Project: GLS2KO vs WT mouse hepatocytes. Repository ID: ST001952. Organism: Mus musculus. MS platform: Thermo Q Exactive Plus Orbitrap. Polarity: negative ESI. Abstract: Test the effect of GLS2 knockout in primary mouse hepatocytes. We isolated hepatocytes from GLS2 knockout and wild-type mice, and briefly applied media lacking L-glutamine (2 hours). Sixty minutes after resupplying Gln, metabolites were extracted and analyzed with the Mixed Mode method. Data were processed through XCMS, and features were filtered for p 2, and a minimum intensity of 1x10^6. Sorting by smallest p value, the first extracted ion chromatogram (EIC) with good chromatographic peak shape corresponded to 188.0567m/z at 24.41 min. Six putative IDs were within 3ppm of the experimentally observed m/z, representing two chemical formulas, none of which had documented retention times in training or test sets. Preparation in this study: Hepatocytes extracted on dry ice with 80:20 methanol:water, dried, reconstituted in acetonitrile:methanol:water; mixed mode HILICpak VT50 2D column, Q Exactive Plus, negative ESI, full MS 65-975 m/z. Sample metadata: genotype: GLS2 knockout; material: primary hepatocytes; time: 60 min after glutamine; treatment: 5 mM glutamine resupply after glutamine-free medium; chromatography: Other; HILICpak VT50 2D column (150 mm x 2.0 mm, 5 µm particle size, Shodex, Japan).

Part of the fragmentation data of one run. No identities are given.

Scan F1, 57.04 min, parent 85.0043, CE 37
# mz  int
57.9933  6.6
60.0157  0.8
85.0043  100.0

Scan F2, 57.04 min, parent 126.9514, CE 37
# mz  int
126.9050  100.0

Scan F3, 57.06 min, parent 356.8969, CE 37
# mz  int
126.9052  100.0

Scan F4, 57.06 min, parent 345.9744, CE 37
# mz  int
69.0144  8.4
93.5317  6.8
93.8259  7.5
95.8521  8.2
100.9461  100.0
120.8166  7.9
235.3102  10.0
267.0379  8.0

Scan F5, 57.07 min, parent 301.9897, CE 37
# mz  int
102.0562  3.1
126.9051  100.0

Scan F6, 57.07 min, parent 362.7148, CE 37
# mz  int
75.4853  7.3
95.3450  9.6
126.9050  73.7
132.5245  8.6
138.6400  9.6
140.3393  8.5
232.4591  8.4
362.7144  100.0

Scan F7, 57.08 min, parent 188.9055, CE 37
# mz  int
52.8199  89.4
64.2569  83.8
69.4738  96.2
74.4534  90.4
76.2849  97.9
161.3183  92.0
161.7875  100.0

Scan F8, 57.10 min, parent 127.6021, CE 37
# mz  int
53.0757  93.1
64.3843  100.0

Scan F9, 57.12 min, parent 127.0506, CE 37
# mz  int
126.9051  100.0

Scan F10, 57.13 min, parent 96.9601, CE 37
# mz  int
52.1725  2.1
69.4578  2.2
72.2301  2.8
78.9590  3.0
79.9577  3.5
96.9601  100.0

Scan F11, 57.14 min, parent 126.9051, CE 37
# mz  int
126.9051  100.0

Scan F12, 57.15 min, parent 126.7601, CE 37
# mz  int
126.9050  100.0

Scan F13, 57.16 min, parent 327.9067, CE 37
# mz  int
126.9052  100.0

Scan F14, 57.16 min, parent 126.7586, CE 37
# mz  int
126.9051  100.0
127.0495  0.6

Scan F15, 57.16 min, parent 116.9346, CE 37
# mz  int
68.0153  6.5
73.0295  98.7
90.0098  13.1
99.9259  14.2
116.9352  100.0

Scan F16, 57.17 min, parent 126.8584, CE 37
# mz  int
126.9050  100.0

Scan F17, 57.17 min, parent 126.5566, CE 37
# mz  int
126.9051  100.0
127.0490  0.6

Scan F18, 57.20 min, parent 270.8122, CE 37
# mz  int
126.9050  100.0
270.8120  2.2

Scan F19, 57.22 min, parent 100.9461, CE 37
# mz  int
70.7941  1.0
84.9513  4.4
100.9461  100.0

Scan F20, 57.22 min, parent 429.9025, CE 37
# mz  int
70.8328  4.1
70.8370  10.8
97.3899  3.5
107.2033  2.0
124.2396  2.0
126.9051  100.0

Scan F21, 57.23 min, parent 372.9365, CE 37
# mz  int
126.9051  100.0

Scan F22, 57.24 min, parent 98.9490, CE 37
# mz  int
71.1004  0.5
82.9542  4.0
98.9491  100.0

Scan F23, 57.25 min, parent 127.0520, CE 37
# mz  int
126.9051  100.0
127.0486  0.5

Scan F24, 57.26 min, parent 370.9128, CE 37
# mz  int
50.7856  2.7
72.6651  4.2
99.8378  2.7
102.3497  2.9
115.8505  2.4
119.7828  2.8
124.3004  2.8
126.9050  100.0
127.4937  2.5

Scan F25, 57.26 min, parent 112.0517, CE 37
# mz  int
71.9203  19.9
80.5127  8.7
112.0518  100.0

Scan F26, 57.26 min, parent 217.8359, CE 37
# mz  int
79.1840  3.3
79.7306  3.2
82.0043  3.9
116.8334  3.6
126.9052  46.5
165.2261  3.0
177.3826  3.3
217.8362  100.0

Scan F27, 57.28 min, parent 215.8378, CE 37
# mz  int
52.5406  1.4
55.7825  1.4
65.8923  1.4
67.4306  1.3
75.7385  1.3
126.9051  50.0
157.7893  1.6
215.8379  100.0

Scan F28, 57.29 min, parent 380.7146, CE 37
# mz  int
126.9051  100.0
380.7148  12.0

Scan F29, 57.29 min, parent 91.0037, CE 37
# mz  int
84.1592  90.4
86.9562  100.0

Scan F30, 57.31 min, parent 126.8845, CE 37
# mz  int
126.9050  100.0
127.0486  0.6

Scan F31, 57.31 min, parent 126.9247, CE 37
# mz  int
126.9051  100.0
127.0496  1.0

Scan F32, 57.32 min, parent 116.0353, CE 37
# mz  int
56.6111  13.0
75.8571  12.9
82.0144  10.6
85.4829  10.3
89.0146  100.0
91.2470  10.8
93.3760  12.6

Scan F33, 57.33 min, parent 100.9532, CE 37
# mz  int
84.9513  100.0

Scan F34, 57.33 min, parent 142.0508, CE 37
# mz  int
52.7232  49.7
57.0894  51.2
59.8262  52.4
72.3506  100.0

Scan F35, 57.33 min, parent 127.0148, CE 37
# mz  int
126.9051  100.0
127.0486  0.9

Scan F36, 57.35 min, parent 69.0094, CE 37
# mz  int
69.0095  100.0

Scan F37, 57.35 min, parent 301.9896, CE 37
# mz  int
67.3960  3.4
73.0164  3.8
99.4573  3.3
102.0735  3.3
126.9052  100.0
146.3679  3.5
172.7214  3.3

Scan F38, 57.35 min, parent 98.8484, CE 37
# mz  int
82.9542  100.0

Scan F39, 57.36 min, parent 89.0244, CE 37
# mz  int
70.8400  55.8
89.0244  100.0

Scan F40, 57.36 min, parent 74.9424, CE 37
# mz  int
72.9931  100.0
74.9417  16.2

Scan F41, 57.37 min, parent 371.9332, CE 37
# mz  int
126.9051  100.0

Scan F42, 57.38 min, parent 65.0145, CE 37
# mz  int
64.0067  5.7
65.0146  100.0
65.0682  0.7

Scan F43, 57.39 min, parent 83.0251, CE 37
# mz  int
54.0283  2.0
71.2158  3.7
71.2194  11.4
83.0252  100.0

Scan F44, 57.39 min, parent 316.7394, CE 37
# mz  int
73.0110  3.0
85.9136  1.7
126.9049  20.1
316.7400  100.0

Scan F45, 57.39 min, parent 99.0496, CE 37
# mz  int
82.9542  100.0

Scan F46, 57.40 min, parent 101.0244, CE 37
# mz  int
84.9513  100.0

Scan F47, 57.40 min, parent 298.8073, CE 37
# mz  int
98.1703  13.9
126.9054  100.0
158.4938  11.7
165.1981  12.2
173.7464  12.8

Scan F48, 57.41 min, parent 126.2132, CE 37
# mz  int
57.0840  74.9
63.0613  77.5
85.8686  100.0

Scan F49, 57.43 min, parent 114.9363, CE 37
# mz  int
71.0137  2.9
73.0410  3.0
77.9672  2.1
114.9365  100.0

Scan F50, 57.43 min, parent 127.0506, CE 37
# mz  int
126.9051  100.0
127.0483  0.5

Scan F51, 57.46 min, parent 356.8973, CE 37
# mz  int
126.9049  100.0

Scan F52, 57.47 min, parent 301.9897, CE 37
# mz  int
102.0561  3.2
126.9050  100.0

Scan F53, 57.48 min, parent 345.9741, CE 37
# mz  int
50.0995  4.5
55.3448  5.2
55.7173  5.2
64.0348  4.4
70.3490  5.1
70.7079  4.5
72.2295  9.3
72.2330  5.6
82.7926  4.7
89.0356  5.5
100.9459  100.0
127.5321  4.7
224.6983  5.4

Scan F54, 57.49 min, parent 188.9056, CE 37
# mz  int
61.8798  40.2
68.5352  42.5
83.8270  44.2
86.0431  46.6
87.3543  39.7
92.4228  40.6
109.5204  46.5
125.3073  41.3
126.9051  100.0
132.3817  41.4
153.9655  38.8

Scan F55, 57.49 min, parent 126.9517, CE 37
# mz  int
126.9050  100.0
127.0513  1.0

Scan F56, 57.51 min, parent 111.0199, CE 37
# mz  int
58.8307  27.3
61.4636  24.8
62.9513  25.5
77.8208  28.5
88.4767  23.2
88.5014  23.8
111.0204  100.0

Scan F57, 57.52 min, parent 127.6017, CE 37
# mz  int
66.9470  100.0
73.0485  84.9
116.1158  86.4

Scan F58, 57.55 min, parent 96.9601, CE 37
# mz  int
69.0550  2.6
75.9652  2.5
87.9798  3.0
96.9601  100.0

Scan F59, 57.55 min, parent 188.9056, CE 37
# mz  int
51.7791  5.6
124.0687  5.1
172.1977  5.2
174.8898  100.0

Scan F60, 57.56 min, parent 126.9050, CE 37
# mz  int
126.9052  100.0

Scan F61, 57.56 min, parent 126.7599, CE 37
# mz  int
126.9051  100.0
127.0487  0.5

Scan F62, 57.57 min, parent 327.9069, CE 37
# mz  int
126.9051  100.0

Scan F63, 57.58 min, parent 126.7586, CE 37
# mz  int
126.9050  100.0

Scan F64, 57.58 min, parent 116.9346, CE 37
# mz  int
67.0628  5.2
73.0294  63.6
90.0097  12.7
99.9260  6.4
116.9351  100.0

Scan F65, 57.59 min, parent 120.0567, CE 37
# mz  int
64.9542  6.5
67.2450  5.8
68.4734  6.1
70.7845  54.4
71.7042  5.9
75.7908  6.0
79.1646  6.5
120.0568  100.0

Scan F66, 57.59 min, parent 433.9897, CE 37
# mz  int
89.9595  3.4
126.9051  100.0
379.8581  4.7

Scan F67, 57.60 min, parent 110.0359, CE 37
# mz  int
53.1267  19.9
58.0294  23.7
71.5952  100.0
77.5276  18.1
89.8753  20.1

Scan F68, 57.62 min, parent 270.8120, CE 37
# mz  int
126.9051  100.0
270.8124  2.9

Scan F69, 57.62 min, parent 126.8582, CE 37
# mz  int
126.9050  100.0
127.0513  1.1

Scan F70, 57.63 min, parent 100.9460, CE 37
# mz  int
70.7943  1.0
84.9512  3.9
100.9461  100.0

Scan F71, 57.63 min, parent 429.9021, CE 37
# mz  int
72.4969  2.0
126.9051  100.0

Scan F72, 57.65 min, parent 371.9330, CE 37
# mz  int
71.8329  2.2
126.9051  100.0

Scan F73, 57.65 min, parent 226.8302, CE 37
# mz  int
67.0756  1.4
99.9258  63.8
226.8304  100.0

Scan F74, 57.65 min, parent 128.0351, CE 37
# mz  int
51.9447  13.6
56.8715  13.5
59.7604  13.4
88.2412  15.1
107.8219  14.0
128.0352  100.0
